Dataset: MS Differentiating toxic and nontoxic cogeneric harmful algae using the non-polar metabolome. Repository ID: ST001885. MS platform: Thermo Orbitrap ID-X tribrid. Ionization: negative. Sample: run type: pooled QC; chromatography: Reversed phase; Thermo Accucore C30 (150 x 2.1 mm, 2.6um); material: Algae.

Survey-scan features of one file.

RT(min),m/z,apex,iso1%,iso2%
3.08,932.692,1.6e5,-,-
3.08,797.451,1.2e5,-,-
3.08,1072.520,1.2e5,-,-
3.08,499.320,1.1e5,-,-
3.08,625.541,1.0e5,-,-
3.08,715.455,1.0e5,-,-
3.09,816.481,5.6e5,59,15
3.09,766.475,3.2e5,-,-
3.09,704.495,3.2e5,38,-
3.09,568.502,2.1e5,-,-
3.09,792.473,1.8e5,46,-
3.09,231.932,1.7e5,-,-
3.09,502.355,1.5e5,-,-
3.09,159.975,1.3e5,-,-
3.09,668.466,1.1e5,-,-
3.09,619.436,1.1e5,-,-
3.09,741.433,1.1e5,-,-
3.09,832.512,1.1e5,-,-
3.09,814.530,1.1e5,-,-
3.09,273.017,1.0e5,-,-
3.10,678.495,6.5e5,42,10
3.10,669.404,4.4e5,46,-
3.10,1543.056,4.1e5,96,51
3.10,855.595,2.3e5,52,-
3.10,702.472,1.4e5,-,-
3.10,641.463,1.4e5,-,-
3.10,481.463,1.4e5,-,-
3.10,1688.097,1.2e5,-,-
3.10,405.017,1.1e5,-,-
3.11,760.454,5.3e5,43,-
3.11,858.501,4.2e5,52,26
3.11,863.200,3.3e5,62,43
3.11,283.265,2.1e5,-,-
3.11,791.511,2.1e5,63,-
3.11,1707.014,1.1e5,-,-
3.11,716.487,1.0e5,-,-
3.12,788.486,5.1e5,-,-
3.12,1673.098,5.0e5,109,75
3.12,669.452,2.8e5,46,-
3.12,896.517,2.5e5,57,-
3.12,1253.773,1.4e5,78,-
3.12,897.642,1.1e5,-,-
3.12,969.524,1.1e5,-,-
3.13,740.458,2.4e5,-,-
3.13,944.572,1.1e5,-,-
3.13,685.443,1.0e5,-,-
3.13,700.492,1.0e5,-,-
3.14,730.475,1.0e5,-,-
3.15,593.406,6.0e5,35,-
3.15,768.527,3.0e5,48,-
3.15,663.448,2.9e5,-,-
3.15,763.389,1.4e5,64,-
3.15,729.469,1.4e5,-,-
3.15,939.530,5.6e5,70,16
3.15,1559.981,5.2e5,89,50
3.15,741.471,4.9e5,39,-
3.15,1055.595,3.8e5,46,23
3.15,662.446,2.0e5,-,-
3.15,574.414,2.0e5,-,-
3.15,619.530,1.6e5,-,-
3.15,1031.596,1.5e5,-,-
3.15,1595.055,1.2e5,-,-
3.15,647.453,1.1e5,-,-
3.15,749.594,1.1e5,-,-
3.16,615.463,5.6e5,36,-
3.16,549.490,2.5e5,33,-
3.16,696.542,2.2e5,-,-
3.16,693.567,2.1e5,-,-
3.16,703.456,1.8e5,49,-
3.16,791.501,1.6e5,-,-
3.16,679.588,1.3e5,-,-
3.17,195.811,6.2e5,-,-
3.17,769.464,6.0e5,39,-
3.17,766.547,5.8e5,48,-
3.17,479.448,5.8e5,26,-
3.17,453.395,4.7e5,26,-
3.17,199.805,4.6e5,-,-
3.17,673.468,3.5e5,40,-
3.17,641.478,3.4e5,27,-
3.17,397.369,3.0e5,25,-
3.17,651.557,2.7e5,48,-
3.17,686.477,2.7e5,-,-
3.17,692.421,2.3e5,-,-
3.17,621.546,2.2e5,47,-
3.17,950.529,2.1e5,60,-
3.17,493.427,2.1e5,-,-
3.17,563.504,1.9e5,-,-
3.17,728.459,1.8e5,-,-
3.17,173.436,1.8e5,-,-
3.17,423.384,1.7e5,-,-
3.17,409.311,1.6e5,-,-
3.17,595.411,1.6e5,-,-
3.17,293.176,1.5e5,-,-
3.17,168.836,1.5e5,-,-
3.17,715.479,1.4e5,-,-
3.17,172.830,1.4e5,-,-
3.17,707.583,1.3e5,36,-
3.17,495.370,1.3e5,-,-
3.17,607.567,1.3e5,45,-
3.17,863.498,1.2e5,-,-
3.17,765.625,1.2e5,-,-
3.17,681.567,1.1e5,-,-
3.17,638.544,1.1e5,-,-
3.18,665.463,5.9e5,36,-
3.18,831.455,5.7e5,47,-
3.18,1527.942,5.2e5,70,27
3.18,741.495,5.2e5,45,-
3.18,439.380,4.6e5,34,-
3.18,579.499,4.1e5,34,-
3.18,711.505,3.0e5,44,-
3.18,879.503,2.3e5,66,-
3.18,411.384,2.3e5,-,-
3.18,481.427,2.3e5,27,-
3.18,767.469,2.2e5,-,-
3.18,665.572,2.0e5,-,-
3.18,609.510,1.9e5,-,-
3.18,955.564,1.8e5,71,-
3.18,511.438,1.7e5,-,-
3.18,680.510,1.6e5,40,-
3.18,887.532,1.6e5,89,-
3.18,201.802,1.5e5,-,-
3.18,567.462,1.3e5,-,-
3.18,564.507,1.2e5,-,-
3.18,691.588,1.2e5,-,-
3.18,345.104,1.1e5,-,-
3.18,733.574,1.1e5,-,-
3.19,1535.981,3.4e5,117,70
3.19,479.411,3.1e5,-,-
3.19,981.580,2.2e5,66,-
3.19,299.099,2.1e5,-,-
3.19,650.500,1.8e5,40,-
3.19,858.574,1.5e5,-,-
3.19,600.430,1.5e5,-,-
3.19,911.585,1.4e5,-,-
3.19,605.551,1.2e5,-,-
3.19,605.515,1.0e5,-,-
3.20,839.564,4.6e5,51,-
3.20,1143.633,3.2e5,61,-
3.20,807.482,2.8e5,-,-
3.20,485.433,1.1e5,-,-
3.20,358.994,1.0e5,-,-
3.21,223.029,5.8e5,-,-
3.21,885.498,4.7e5,60,-
3.21,1689.110,3.3e5,127,73
3.21,1635.064,3.3e5,90,42
3.21,240.060,3.1e5,-,-
3.21,165.041,2.7e5,-,-
3.21,314.078,1.8e5,-,-
3.21,883.208,1.5e5,-,-
3.21,387.097,1.2e5,-,-
3.21,315.075,1.1e5,-,-
3.21,224.028,1.1e5,-,-
3.21,867.187,1.1e5,-,-
3.21,914.579,1.0e5,-,-
3.22,765.480,3.7e5,78,31
3.22,583.038,1.0e5,-,-
3.23,1915.198,2.1e5,143,-
3.23,945.203,2.0e5,68,-
3.23,772.558,1.2e5,55,-
3.23,857.566,1.1e5,-,-
3.24,984.582,5.2e5,61,22
3.24,731.558,1.2e5,49,-
3.25,565.520,3.6e5,33,-
3.25,906.567,3.2e5,62,29
3.25,459.327,1.2e5,-,-
3.27,818.496,4.2e5,47,12
3.27,753.471,1.1e5,58,-
3.27,791.487,2.6e5,46,-
3.27,644.474,1.9e5,39,-
3.29,1639.093,2.3e5,106,59
3.29,756.542,2.0e5,46,-
3.29,743.511,1.9e5,48,-
3.29,691.456,1.5e5,-,-
3.30,718.511,5.7e5,42,-
3.31,716.532,6.2e5,41,16
3.31,806.536,4.4e5,61,29
3.31,1422.993,3.1e5,98,51
3.31,790.548,2.0e5,-,-
3.32,839.498,3.5e5,57,-
3.32,831.537,1.4e5,-,-
3.33,651.426,1.8e5,36,-
3.33,650.500,1.7e5,38,-
3.33,779.487,1.5e5,49,-
3.34,922.561,4.4e5,65,21
3.34,853.580,2.4e5,56,-
3.34,760.558,1.4e5,60,-
3.34,860.590,1.2e5,-,-
3.34,1027.233,1.2e5,76,77
3.34,634.505,1.2e5,54,-
3.34,549.433,1.2e5,-,-
3.34,650.483,1.1e5,-,-
3.35,789.495,4.4e5,51,43
3.35,581.515,3.4e5,-,-
3.35,695.433,3.3e5,47,-
3.36,955.564,5.0e5,53,-
3.36,821.553,3.3e5,59,-
3.36,748.498,2.7e5,-,-
3.36,985.519,2.0e5,80,27
3.36,1001.513,1.7e5,69,-
3.36,890.600,1.5e5,70,-
3.37,670.482,1.8e5,51,-
3.37,649.480,1.5e5,-,-
3.38,819.538,3.1e5,43,-
3.38,625.422,1.5e5,51,-
3.38,355.019,1.2e5,-,-
3.38,653.572,1.0e5,-,-
3.39,981.580,4.3e5,77,21
3.39,691.479,4.3e5,46,-
3.39,855.488,3.8e5,50,-
3.39,842.579,3.6e5,57,-
3.39,984.839,3.3e5,50,-
3.39,643.479,2.7e5,37,-
3.39,693.494,2.5e5,44,-
3.39,675.484,1.6e5,-,-
3.39,817.511,1.5e5,69,-
3.39,1576.009,1.3e5,84,-
3.39,259.002,1.3e5,-,-
3.39,715.479,1.2e5,-,-
3.39,551.506,1.1e5,-,-
3.39,453.395,3.7e5,-,-
3.39,1183.909,2.8e5,99,-
3.39,621.546,2.7e5,-,-
3.39,800.486,2.1e5,57,-
3.39,652.479,2.1e5,32,-
3.39,1095.633,2.1e5,50,-
3.39,391.001,1.5e5,-,-
3.39,874.605,1.3e5,-,-
3.39,830.786,1.3e5,-,-
3.39,537.018,1.0e5,-,-
3.40,827.786,5.4e5,62,25
3.40,458.397,3.0e5,30,-
3.40,159.975,2.0e5,-,-
3.40,665.572,1.4e5,40,-
3.40,993.664,1.4e5,49,-
3.40,619.530,1.3e5,-,-
3.40,582.518,1.3e5,-,-
3.40,1624.049,1.0e5,-,-
3.40,608.534,1.0e5,-,-
3.41,651.484,6.0e5,38,11
3.41,949.535,3.7e5,51,22
3.41,509.395,3.5e5,-,-
3.41,689.463,3.0e5,56,-
3.41,791.543,1.7e5,49,-
3.41,683.420,1.7e5,-,-
3.41,687.469,1.6e5,58,-
3.41,686.477,1.5e5,47,59
3.41,677.572,1.5e5,49,-
3.41,725.500,1.4e5,49,-
3.41,293.176,1.4e5,-,-
3.41,679.588,1.4e5,-,-
3.41,805.558,1.3e5,-,-
3.41,156.981,1.2e5,-,-
3.41,589.520,1.2e5,-,-
3.41,693.604,1.1e5,-,-
3.41,623.435,1.1e5,-,-
3.41,680.591,1.1e5,-,-
3.41,537.454,1.0e5,-,-
3.42,565.520,5.6e5,43,-
3.42,595.530,4.3e5,41,-
3.42,861.585,3.8e5,62,25
3.42,773.500,3.7e5,44,-
3.42,1010.855,2.9e5,60,-
3.42,971.554,2.5e5,55,-
3.42,878.600,2.5e5,56,-
3.42,792.563,1.8e5,59,-
3.42,565.483,1.5e5,-,-
3.42,793.511,1.4e5,70,-
3.42,535.474,1.4e5,-,-
3.42,1006.578,1.4e5,-,-
3.42,291.008,1.2e5,-,-
3.42,525.454,1.2e5,-,-
3.43,664.516,4.9e5,55,10
3.43,467.411,3.3e5,48,-
3.43,744.482,3.1e5,30,-
3.43,680.430,1.7e5,-,-
3.43,509.495,1.4e5,-,-
3.43,533.389,1.3e5,-,-
3.43,495.443,1.2e5,-,-
3.43,454.399,1.2e5,-,-
3.43,654.487,1.1e5,-,-
3.43,639.532,1.1e5,-,-
3.43,846.528,1.0e5,-,-
3.44,813.516,6.0e5,43,-
3.44,579.535,3.3e5,46,-
3.44,792.527,2.7e5,43,-
3.44,602.446,2.3e5,-,-
3.44,437.400,1.6e5,36,-
3.44,933.502,1.6e5,-,-
3.44,769.563,1.1e5,-,-
3.44,622.549,1.0e5,-,-
3.44,822.538,1.0e5,-,-
3.45,493.427,2.8e5,36,-
3.45,868.595,2.3e5,60,-
3.45,609.546,1.8e5,53,-
3.45,697.449,1.5e5,-,-
3.45,170.833,1.4e5,-,-
3.45,888.571,1.2e5,-,-
3.45,870.546,1.1e5,-,-
3.46,836.573,5.4e5,34,-
3.47,577.520,5.1e5,39,-
3.47,1161.892,1.6e5,-,-
3.48,889.615,1.0e5,-,-
3.49,1632.005,6.6e5,95,46
3.49,628.461,3.3e5,-,-
3.49,1015.530,2.6e5,92,-
3.49,1554.959,2.6e5,45,-
3.49,748.514,1.6e5,-,-
3.49,650.500,1.1e5,-,-
3.49,791.419,1.0e5,-,-
3.50,197.808,4.9e5,-,-
3.50,774.516,1.5e5,-,-
3.50,805.503,1.4e5,-,-
3.50,168.836,1.0e5,-,-
3.50,863.451,1.0e5,-,-
3.50,1618.057,1.0e5,-,-
3.50,777.248,9.9e4,-,-
3.51,1145.683,4.1e5,77,38
3.51,813.481,3.8e5,45,-
3.51,730.475,3.0e5,43,-
3.51,173.435,2.9e5,-,-
3.51,759.491,2.2e5,-,-
3.51,1635.014,2.2e5,-,-
3.51,771.546,2.1e5,-,-
3.51,1403.971,1.7e5,58,-
3.51,1632.070,1.6e5,84,-
3.51,721.450,1.5e5,66,-
3.51,1162.896,1.3e5,-,-
3.51,809.490,1.2e5,-,-
3.51,724.573,1.1e5,-,-
3.51,1437.983,1.0e5,90,-
3.51,760.482,1.0e5,-,-
3.51,640.461,2.8e5,36,-
3.51,1600.045,1.5e5,99,-
3.51,225.008,1.5e5,-,-
3.51,1027.566,1.5e5,-,-
3.51,673.468,1.3e5,-,-
3.51,1237.779,1.2e5,-,-
3.51,1538.053,1.2e5,-,-
3.51,1596.095,1.1e5,-,-
3.52,999.498,3.5e5,64,-
3.52,705.471,3.4e5,52,-
3.52,1553.956,2.5e5,-,-
3.52,877.580,2.0e5,38,-
3.52,231.932,1.8e5,-,-
3.52,1387.985,1.8e5,-,-
3.52,629.465,1.5e5,-,-
3.52,1514.999,1.4e5,-,-
3.52,1064.536,1.3e5,-,-
3.52,891.530,1.2e5,70,-
3.53,1366.976,3.9e5,95,-
3.53,849.585,2.1e5,85,-
3.53,848.520,1.7e5,-,-
3.53,620.489,1.5e5,-,-
3.53,669.494,1.3e5,-,-
3.54,957.580,6.7e5,55,22
3.54,173.436,1.2e5,-,-
3.55,1625.101,3.5e5,92,62
3.55,839.532,1.9e5,-,-
3.55,794.542,1.2e5,-,-
3.56,869.542,3.6e5,68,-
3.56,933.539,2.3e5,72,-
3.56,1495.059,1.7e5,82,-
3.56,625.422,1.4e5,-,-
3.57,894.587,1.6e5,-,-
3.57,437.023,1.2e5,-,-
3.58,1764.234,2.7e5,102,72
3.58,387.097,2.1e5,34,-
3.58,240.060,1.5e5,-,-
3.58,1981.265,1.1e5,-,-
3.59,165.041,5.7e5,-,-
3.59,314.078,4.6e5,-,-
3.59,223.029,4.2e5,-,-
3.59,1634.192,3.7e5,89,45
3.59,972.603,2.9e5,65,21
3.59,732.490,1.6e5,-,-
3.59,766.524,1.6e5,51,-
3.59,405.017,1.5e5,-,-
3.59,487.020,1.3e5,-,-
3.59,1050.152,1.1e5,73,-
3.60,1019.222,2.6e5,67,43
3.60,842.561,1.9e5,79,-
3.61,654.477,2.0e5,42,-
3.62,731.487,6.0e5,36,-
3.63,949.507,1.4e5,66,-
3.63,659.445,1.1e5,-,-
3.63,804.584,2.4e5,53,-
3.63,727.515,2.3e5,-,-
3.63,759.482,1.5e5,36,-
3.63,1149.735,1.4e5,-,-
3.64,837.498,3.7e5,54,-
3.64,697.449,2.8e5,31,-
3.64,905.544,2.0e5,75,-
3.64,869.558,1.4e5,-,-
3.64,883.488,1.1e5,-,-
3.65,701.500,4.3e5,44,-
3.65,800.589,3.8e5,49,-
3.65,864.546,3.5e5,-,-
3.65,811.464,3.1e5,-,-
3.65,975.533,2.7e5,-,-
3.65,633.429,2.7e5,60,44
